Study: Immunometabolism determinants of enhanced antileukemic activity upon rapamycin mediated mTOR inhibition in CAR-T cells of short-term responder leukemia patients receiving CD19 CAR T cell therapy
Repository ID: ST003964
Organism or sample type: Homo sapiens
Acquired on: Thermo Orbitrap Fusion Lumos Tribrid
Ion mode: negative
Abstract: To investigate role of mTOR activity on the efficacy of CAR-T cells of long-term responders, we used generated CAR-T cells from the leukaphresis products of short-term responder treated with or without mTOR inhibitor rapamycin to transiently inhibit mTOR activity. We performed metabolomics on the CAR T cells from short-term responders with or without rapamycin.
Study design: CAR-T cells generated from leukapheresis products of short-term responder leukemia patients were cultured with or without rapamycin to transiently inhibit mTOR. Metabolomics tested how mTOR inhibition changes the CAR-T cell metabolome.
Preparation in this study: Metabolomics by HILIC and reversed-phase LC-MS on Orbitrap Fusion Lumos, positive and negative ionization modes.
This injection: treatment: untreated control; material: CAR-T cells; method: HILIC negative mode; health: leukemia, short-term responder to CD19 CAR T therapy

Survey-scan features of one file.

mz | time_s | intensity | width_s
164.050 | 196 | 5.0e4 | 14
171.848 | 196 | 1.8e5 | 19
112.990 | 196 | 1.2e5 | 19
271.978 | 196 | 6.0e4 | 16
259.731 | 196 | 5.4e4 | 20
202.860 | 197 | 2.1e5 | 23
354.052 | 199 | 5.6e5 | 23
257.734 | 199 | 5.6e4 | 20
137.036 | 199 | 2.0e5 | 18
116.934 | 199 | 1.6e5 | 14
353.039 | 199 | 4.5e4 | 11
160.937 | 200 | 2.3e5 | 29
180.813 | 200 | 2.0e5 | 28
355.045 | 200 | 1.1e5 | 19
85.030 | 201 | 3.4e5 | 57
158.947 | 201 | 7.2e4 | 10
375.031 | 201 | 5.8e4 | 15
200.002 | 201 | 8.9e4 | 19
285.979 | 201 | 6.5e4 | 60
116.925 | 202 | 7.4e4 | 12
302.010 | 203 | 4.5e4 | 8
177.040 | 203 | 4.4e5 | 61
149.046 | 203 | 3.6e5 | 51
114.028 | 203 | 8.3e4 | 56
121.014 | 203 | 4.5e4 | 112
71.014 | 204 | 1.6e5 | 59
229.108 | 204 | 5.1e4 | 289
114.921 | 204 | 5.6e4 | 15
158.931 | 204 | 5.6e4 | 12
288.010 | 205 | 1.1e5 | 5
716.525 | 205 | 6.0e4 | 21
449.150 | 205 | 5.3e4 | 15
132.038 | 206 | 5.2e4 | 55
172.088 | 206 | 4.5e4 | 23
342.091 | 207 | 1.6e5 | 57
116.924 | 207 | 6.9e4 | 16
287.979 | 209 | 2.6e5 | 22
763.594 | 209 | 5.3e4 | 172
278.987 | 209 | 5.3e4 | 89
346.000 | 210 | 6.0e4 | 47
240.036 | 210 | 5.7e4 | 58
288.013 | 211 | 2.1e5 | 137
215.014 | 211 | 2.8e5 | 67
151.040 | 211 | 1.1e5 | 155
255.047 | 211 | 5.7e4 | 40
249.186 | 211 | 5.2e4 | 244
131.071 | 213 | 1.8e5 | 41
99.045 | 214 | 1.7e5 | 43
112.990 | 214 | 1.2e5 | 25
136.049 | 214 | 7.5e4 | 55
114.921 | 214 | 5.1e4 | 11
216.078 | 214 | 5.0e4 | 27
278.185 | 214 | 4.8e4 | 32
123.902 | 215 | 5.1e5 | 69
116.934 | 215 | 1.5e5 | 13
112.040 | 215 | 5.0e4 | 249
291.970 | 215 | 4.7e4 | 34
793.539 | 216 | 5.2e4 | 55
122.033 | 217 | 3.8e5 | 117
474.964 | 217 | 1.1e5 | 320
791.524 | 217 | 7.4e4 | 46
134.865 | 217 | 2.9e5 | 89
112.989 | 218 | 1.2e5 | 12
228.028 | 218 | 8.2e4 | 42
116.931 | 221 | 7.1e4 | 15
97.004 | 221 | 5.1e4 | 11
247.843 | 221 | 7.2e4 | 50
140.010 | 222 | 1.6e5 | 12
761.583 | 222 | 2.6e5 | 134
182.013 | 222 | 1.7e5 | 21
765.510 | 222 | 6.2e4 | 40
785.535 | 222 | 4.9e4 | 60
114.920 | 222 | 4.8e4 | 9
287.979 | 223 | 2.9e5 | 9
767.525 | 223 | 8.7e4 | 40
287.970 | 223 | 7.4e4 | 7
789.509 | 223 | 6.7e4 | 41
214.833 | 223 | 6.2e4 | 47
288.029 | 225 | 5.5e4 | 23
122.981 | 225 | 5.3e4 | 7
223.798 | 225 | 1.5e5 | 49
208.984 | 225 | 5.2e4 | 47
112.981 | 226 | 7.8e4 | 10
357.102 | 226 | 5.6e4 | 44
769.539 | 226 | 5.4e4 | 42
768.528 | 226 | 5.0e4 | 28
298.047 | 226 | 4.8e4 | 18
146.966 | 226 | 6.2e4 | 102
202.958 | 226 | 4.7e4 | 103
116.924 | 227 | 6.4e4 | 36
164.037 | 227 | 7.6e4 | 20
245.845 | 227 | 5.0e4 | 77
121.030 | 228 | 4.6e5 | 124
447.135 | 228 | 4.0e5 | 13
328.168 | 228 | 4.8e4 | 39
225.796 | 229 | 9.0e4 | 51
91.055 | 229 | 5.8e4 | 50
116.925 | 229 | 4.4e4 | 8
132.868 | 229 | 4.3e5 | 97
163.040 | 229 | 3.0e5 | 57
212.835 | 229 | 6.2e4 | 39
246.047 | 230 | 3.8e5 | 68
137.095 | 230 | 3.5e5 | 37
136.863 | 230 | 1.3e5 | 77
88.015 | 230 | 5.2e4 | 19
458.227 | 230 | 5.0e4 | 25
163.059 | 231 | 1.2e5 | 40
302.078 | 231 | 5.5e4 | 50
334.005 | 232 | 1.3e5 | 47
222.002 | 232 | 9.9e4 | 45
741.510 | 232 | 7.3e4 | 46
152.043 | 232 | 4.5e4 | 93
166.048 | 233 | 6.6e4 | 44
249.021 | 234 | 1.4e5 | 48
249.063 | 234 | 1.3e5 | 14
215.129 | 234 | 1.3e5 | 55
150.028 | 234 | 8.5e4 | 58
116.934 | 235 | 1.4e5 | 6
221.801 | 235 | 1.2e5 | 53
122.980 | 235 | 5.1e4 | 10
351.076 | 236 | 1.4e5 | 24
288.010 | 236 | 1.2e5 | 28
164.054 | 236 | 4.4e4 | 21
164.051 | 236 | 7.7e4 | 44
114.921 | 236 | 5.9e4 | 12
744.528 | 238 | 1.9e5 | 62
158.946 | 238 | 6.3e4 | 10
287.979 | 239 | 2.7e5 | 30
112.982 | 240 | 9.7e4 | 8
164.037 | 240 | 8.5e4 | 12
116.925 | 240 | 6.1e4 | 10
158.931 | 240 | 4.6e4 | 6
743.525 | 241 | 4.6e5 | 75
761.535 | 241 | 2.4e5 | 69
233.103 | 242 | 5.8e4 | 30
122.971 | 242 | 4.8e4 | 17
116.934 | 244 | 1.1e5 | 5
112.990 | 244 | 1.1e5 | 17
122.980 | 244 | 7.6e4 | 12
158.947 | 244 | 7.2e4 | 9
111.031 | 245 | 5.2e4 | 103
715.493 | 245 | 6.8e4 | 46
134.987 | 245 | 6.4e4 | 23
122.971 | 246 | 5.5e4 | 17
185.046 | 247 | 6.5e4 | 140
122.980 | 248 | 7.6e4 | 17
142.944 | 248 | 4.5e4 | 13
158.946 | 249 | 6.4e4 | 20
114.921 | 249 | 4.9e4 | 8
130.059 | 249 | 1.3e5 | 79
112.981 | 249 | 7.1e4 | 3
140.986 | 251 | 3.0e5 | 35
287.970 | 252 | 7.1e4 | 4
112.981 | 253 | 8.2e4 | 6
162.934 | 253 | 4.5e4 | 63
238.913 | 253 | 1.4e5 | 56
257.103 | 253 | 4.7e4 | 119
758.536 | 253 | 4.5e4 | 58
140.986 | 255 | 3.2e5 | 5
164.051 | 255 | 4.6e4 | 3
109.041 | 255 | 4.6e4 | 69
136.007 | 256 | 4.7e4 | 24
114.921 | 257 | 4.8e4 | 11
278.185 | 257 | 4.5e4 | 28
281.089 | 258 | 7.9e4 | 16
104.021 | 258 | 4.6e4 | 51
180.038 | 259 | 9.1e4 | 80
163.018 | 259 | 8.7e4 | 22
140.986 | 259 | 3.5e5 | 5
194.906 | 259 | 8.8e4 | 57
165.056 | 259 | 6.4e4 | 136
276.932 | 259 | 4.9e4 | 46
115.040 | 260 | 4.3e5 | 5
116.934 | 260 | 1.3e5 | 8
138.056 | 260 | 4.7e4 | 35
88.015 | 260 | 4.5e4 | 51
112.990 | 261 | 1.6e5 | 20
183.004 | 261 | 5.2e4 | 144
288.010 | 262 | 9.7e4 | 12
255.088 | 262 | 4.5e4 | 33
138.988 | 263 | 2.0e5 | 58
405.268 | 263 | 4.5e4 | 29
115.040 | 263 | 4.2e5 | 2
287.979 | 263 | 2.3e5 | 6
80.965 | 263 | 7.2e4 | 87
257.078 | 263 | 6.7e4 | 14
105.017 | 264 | 8.7e4 | 51
316.890 | 264 | 4.8e4 | 55
172.098 | 264 | 8.0e4 | 33
341.270 | 265 | 4.7e4 | 104
96.960 | 265 | 4.5e4 | 84
115.040 | 266 | 4.4e5 | 3
140.986 | 266 | 3.9e5 | 6
161.936 | 266 | 1.7e5 | 60
122.971 | 266 | 7.6e4 | 8
256.961 | 266 | 7.4e4 | 66
116.924 | 266 | 6.3e4 | 10
135.971 | 266 | 1.3e5 | 136
204.087 | 266 | 1.2e5 | 50
203.946 | 266 | 6.0e4 | 50
222.990 | 266 | 4.9e4 | 51
229.970 | 267 | 8.8e4 | 80
137.991 | 267 | 5.7e4 | 53
222.901 | 267 | 7.3e4 | 66
258.921 | 267 | 6.1e4 | 27
116.934 | 268 | 1.2e5 | 16
198.954 | 268 | 1.5e5 | 49
142.925 | 270 | 6.0e4 | 51
115.040 | 271 | 4.5e5 | 5
287.970 | 271 | 6.4e4 | 4
112.989 | 271 | 1.4e5 | 5
112.990 | 274 | 1.5e5 | 20
112.004 | 274 | 7.1e4 | 66
300.968 | 274 | 5.7e4 | 51
204.942 | 274 | 1.1e5 | 47
287.979 | 275 | 2.3e5 | 8
115.040 | 277 | 4.1e5 | 6
140.986 | 278 | 4.2e5 | 9
128.010 | 279 | 7.0e4 | 13
307.947 | 279 | 5.5e4 | 44
217.003 | 281 | 5.5e4 | 201
116.934 | 282 | 1.2e5 | 5
158.947 | 282 | 6.3e4 | 15
115.040 | 284 | 4.3e5 | 17
149.024 | 284 | 7.3e4 | 75
260.071 | 285 | 4.9e4 | 37
298.247 | 286 | 5.1e4 | 123
112.990 | 286 | 1.5e5 | 21
116.934 | 286 | 1.1e5 | 6
149.987 | 290 | 7.7e4 | 60
140.986 | 290 | 4.5e5 | 11
148.040 | 290 | 1.0e5 | 46
117.056 | 292 | 3.3e5 | 49
158.947 | 293 | 5.5e4 | 23
136.040 | 294 | 4.7e4 | 84
114.921 | 294 | 4.5e4 | 21
122.970 | 295 | 8.8e4 | 7
288.010 | 295 | 8.7e4 | 37
112.990 | 297 | 1.3e5 | 16
158.942 | 299 | 4.9e4 | 4
147.047 | 300 | 6.0e4 | 17
121.051 | 301 | 4.3e5 | 16
115.040 | 301 | 4.2e5 | 7
112.989 | 301 | 1.3e5 | 6
122.088 | 301 | 6.8e4 | 14
182.075 | 301 | 5.6e4 | 14
229.989 | 301 | 5.0e4 | 15
157.027 | 301 | 4.9e4 | 15
116.934 | 302 | 9.6e4 | 15
112.990 | 303 | 1.1e5 | 13
112.982 | 304 | 8.9e4 | 11
117.056 | 306 | 2.8e5 | 28
172.991 | 307 | 6.7e4 | 33
134.061 | 308 | 9.9e4 | 37
112.990 | 308 | 8.9e4 | 12
81.953 | 309 | 4.5e4 | 99
179.054 | 310 | 1.7e5 | 31
774.545 | 312 | 4.0e5 | 15
122.980 | 312 | 1.5e5 | 49
87.009 | 312 | 5.4e5 | 4
112.990 | 312 | 9.4e4 | 10
122.970 | 314 | 9.6e4 | 23
778.575 | 314 | 2.3e5 | 17
772.530 | 314 | 1.7e5 | 15
287.970 | 314 | 6.4e4 | 21
120.057 | 315 | 1.1e5 | 31
112.981 | 315 | 6.7e4 | 9
208.984 | 315 | 4.5e4 | 77
116.934 | 316 | 8.1e4 | 9
114.921 | 317 | 5.1e4 | 20
371.066 | 318 | 6.9e4 | 117
200.056 | 318 | 5.6e4 | 15
245.078 | 319 | 1.1e5 | 13
776.560 | 319 | 3.4e5 | 20
749.533 | 319 | 2.9e5 | 28
122.971 | 319 | 9.7e4 | 2
760.529 | 319 | 4.9e4 | 10
112.990 | 320 | 8.7e4 | 11
147.012 | 320 | 6.3e4 | 31
279.039 | 321 | 2.8e5 | 16
153.982 | 321 | 1.2e5 | 32
111.020 | 321 | 1.0e5 | 23
97.041 | 321 | 6.7e4 | 94
93.009 | 322 | 4.6e5 | 8
95.025 | 322 | 2.1e5 | 105
306.058 | 322 | 1.9e5 | 15
366.154 | 322 | 2.3e5 | 15
145.051 | 322 | 1.4e5 | 62
110.025 | 322 | 1.2e5 | 20
281.036 | 322 | 8.9e4 | 15
736.530 | 322 | 7.1e4 | 16
747.518 | 323 | 3.0e5 | 14
303.083 | 323 | 2.1e5 | 15
152.035 | 323 | 5.9e4 | 27
96.977 | 323 | 5.2e4 | 170
115.040 | 324 | 5.3e5 | 22
121.992 | 324 | 5.9e4 | 148
122.025 | 324 | 5.6e4 | 219
746.514 | 325 | 5.6e5 | 15
122.089 | 325 | 7.3e4 | 21
127.051 | 325 | 4.5e4 | 53
367.045 | 326 | 7.3e4 | 15
753.563 | 326 | 6.1e4 | 39
357.055 | 326 | 5.2e4 | 14
122.971 | 326 | 9.0e4 | 17
290.037 | 327 | 2.9e5 | 35
74.991 | 327 | 5.0e4 | 166
123.975 | 328 | 1.3e5 | 103
134.047 | 329 | 2.1e5 | 94
124.980 | 329 | 1.3e5 | 106
116.934 | 329 | 8.8e4 | 10
326.111 | 329 | 7.7e4 | 20
278.987 | 329 | 4.7e4 | 223
129.056 | 329 | 4.3e5 | 7
123.979 | 329 | 3.2e5 | 135
121.078 | 332 | 2.6e5 | 52
124.088 | 333 | 1.0e5 | 34
122.088 | 333 | 9.7e4 | 13
116.930 | 333 | 4.7e4 | 11
351.065 | 334 | 1.1e5 | 39
720.499 | 334 | 5.9e4 | 16
129.056 | 335 | 4.2e5 | 8
287.979 | 336 | 2.5e5 | 103
160.937 | 336 | 9.1e4 | 33
287.970 | 336 | 6.9e4 | 24
313.127 | 336 | 6.2e4 | 37
217.034 | 336 | 4.8e4 | 18
92.025 | 337 | 3.0e5 | 17
112.990 | 338 | 9.7e4 | 22
135.037 | 338 | 8.0e4 | 12
112.981 | 339 | 5.6e4 | 3
136.028 | 340 | 1.6e5 | 16
793.560 | 340 | 6.4e4 | 9
792.556 | 342 | 1.0e5 | 12
776.582 | 344 | 9.2e4 | 23
726.545 | 344 | 1.2e5 | 22
122.980 | 345 | 1.3e5 | 24
72.009 | 345 | 7.4e4 | 65
728.561 | 345 | 1.6e5 | 24
122.980 | 346 | 1.3e5 | 21
791.544 | 346 | 7.9e4 | 8
122.089 | 346 | 5.6e4 | 10
114.921 | 347 | 4.6e4 | 25
144.030 | 347 | 1.5e5 | 83
200.002 | 348 | 7.6e4 | 32
123.020 | 348 | 7.2e4 | 54
725.533 | 349 | 6.7e4 | 24
129.056 | 349 | 4.0e5 | 115
729.565 | 350 | 8.4e4 | 19
778.598 | 351 | 1.1e5 | 12
790.561 | 352 | 3.3e5 | 19
764.525 | 352 | 3.1e5 | 15
794.574 | 352 | 2.0e5 | 16
788.526 | 352 | 8.4e4 | 13
122.980 | 354 | 1.4e5 | 20
116.934 | 355 | 8.9e4 | 5
209.155 | 355 | 4.5e4 | 228
112.989 | 356 | 1.0e5 | 11
112.990 | 356 | 8.9e4 | 12
226.012 | 356 | 6.4e4 | 41
246.984 | 356 | 4.6e4 | 109
765.529 | 357 | 1.4e5 | 14
287.970 | 357 | 6.0e4 | 6
298.047 | 358 | 4.6e4 | 114
698.514 | 359 | 8.5e4 | 18
114.921 | 359 | 5.7e4 | 12
154.099 | 361 | 1.4e5 | 308
122.981 | 361 | 9.8e4 | 13
762.510 | 363 | 1.6e5 | 14
779.564 | 363 | 4.7e4 | 11
165.077 | 364 | 2.7e5 | 19
122.980 | 364 | 1.4e5 | 17
778.561 | 365 | 1.3e5 | 9
158.947 | 365 | 4.5e4 | 14
750.566 | 366 | 1.3e5 | 11
201.113 | 366 | 9.5e4 | 93
739.513 | 366 | 1.3e5 | 15
122.980 | 366 | 9.8e4 | 20
205.029 | 366 | 7.8e4 | 40
122.972 | 366 | 4.8e4 | 3
771.574 | 367 | 8.4e4 | 19
152.002 | 367 | 7.6e4 | 30
339.327 | 367 | 4.5e4 | 238
673.502 | 368 | 4.7e4 | 22
100.926 | 368 | 4.5e4 | 63
112.990 | 369 | 1.0e5 | 15
288.009 | 369 | 9.8e4 | 5
672.499 | 370 | 1.2e5 | 19
772.584 | 370 | 5.1e4 | 24
764.545 | 370 | 4.8e5 | 12
768.555 | 370 | 3.8e5 | 19
738.509 | 370 | 2.7e5 | 15
770.570 | 370 | 1.8e5 | 21
116.934 | 370 | 9.0e4 | 8
93.009 | 371 | 4.3e5 | 7
112.990 | 371 | 1.0e5 | 19
730.577 | 371 | 5.1e4 | 15
98.976 | 371 | 4.8e4 | 8
179.997 | 371 | 2.8e5 | 31
262.087 | 374 | 1.9e5 | 28
